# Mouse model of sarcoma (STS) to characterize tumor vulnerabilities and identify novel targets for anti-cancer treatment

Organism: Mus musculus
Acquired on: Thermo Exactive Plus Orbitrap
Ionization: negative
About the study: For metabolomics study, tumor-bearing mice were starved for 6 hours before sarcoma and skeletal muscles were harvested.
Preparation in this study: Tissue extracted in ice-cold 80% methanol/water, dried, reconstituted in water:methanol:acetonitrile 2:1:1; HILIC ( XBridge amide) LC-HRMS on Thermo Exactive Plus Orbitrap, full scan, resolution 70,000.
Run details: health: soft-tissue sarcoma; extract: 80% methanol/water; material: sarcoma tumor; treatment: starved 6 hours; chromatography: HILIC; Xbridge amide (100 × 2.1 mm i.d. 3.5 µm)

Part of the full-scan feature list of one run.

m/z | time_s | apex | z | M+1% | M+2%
119.017 | 84 | 1.9e5 | - | - | -
176.984 | 84 | 4.1e4 | - | - | -
172.958 | 84 | 2.8e4 | - | - | -
99.045 | 84 | 9.3e3 | - | - | -
249.150 | 86 | 1.4e4 | - | - | -
107.050 | 87 | 9.9e4 | 1 | 8 | -
186.997 | 87 | 5.2e4 | - | - | -
255.088 | 87 | 3.4e4 | - | - | -
176.002 | 87 | 2.2e4 | - | - | -
119.050 | 87 | 1.6e4 | - | - | -
659.343 | 87 | 1.6e4 | - | - | -
191.108 | 87 | 1.4e4 | - | - | -
392.048 | 87 | 1.3e4 | - | - | -
321.044 | 89 | 3.6e5 | 1 | 13 | 5
199.007 | 89 | 3.1e5 | 1 | 10 | -
87.045 | 89 | 1.9e5 | - | - | -
489.278 | 89 | 1.2e5 | 1 | 38 | -
109.029 | 89 | 4.4e4 | - | - | -
473.283 | 89 | 3.8e4 | - | - | -
309.174 | 89 | 3.2e4 | - | - | -
249.078 | 89 | 2.8e4 | - | - | -
225.058 | 89 | 2.4e4 | - | - | -
409.146 | 89 | 2.2e4 | - | - | -
333.008 | 89 | 2.0e4 | - | - | -
283.138 | 90 | 3.9e5 | 1 | 17 | 3
295.138 | 90 | 3.4e5 | 1 | 18 | 32
637.362 | 90 | 3.2e5 | 1 | 33 | -
337.185 | 90 | 3.2e5 | 1 | 18 | 47
651.378 | 90 | 3.1e5 | 1 | 40 | -
153.019 | 90 | 2.9e5 | 1 | 7 | -
623.347 | 90 | 1.9e5 | 1 | 34 | -
283.111 | 90 | 1.8e5 | 1 | 10 | -
81.298 | 90 | 1.6e5 | - | - | -
665.393 | 90 | 1.5e5 | 1 | 30 | -
367.232 | 90 | 1.5e5 | - | - | -
77.794 | 90 | 1.5e5 | - | - | -
393.172 | 90 | 1.4e5 | 1 | 22 | -
173.991 | 90 | 1.3e5 | - | - | -
197.026 | 90 | 1.3e5 | - | - | -
407.188 | 90 | 1.3e5 | 1 | 24 | -
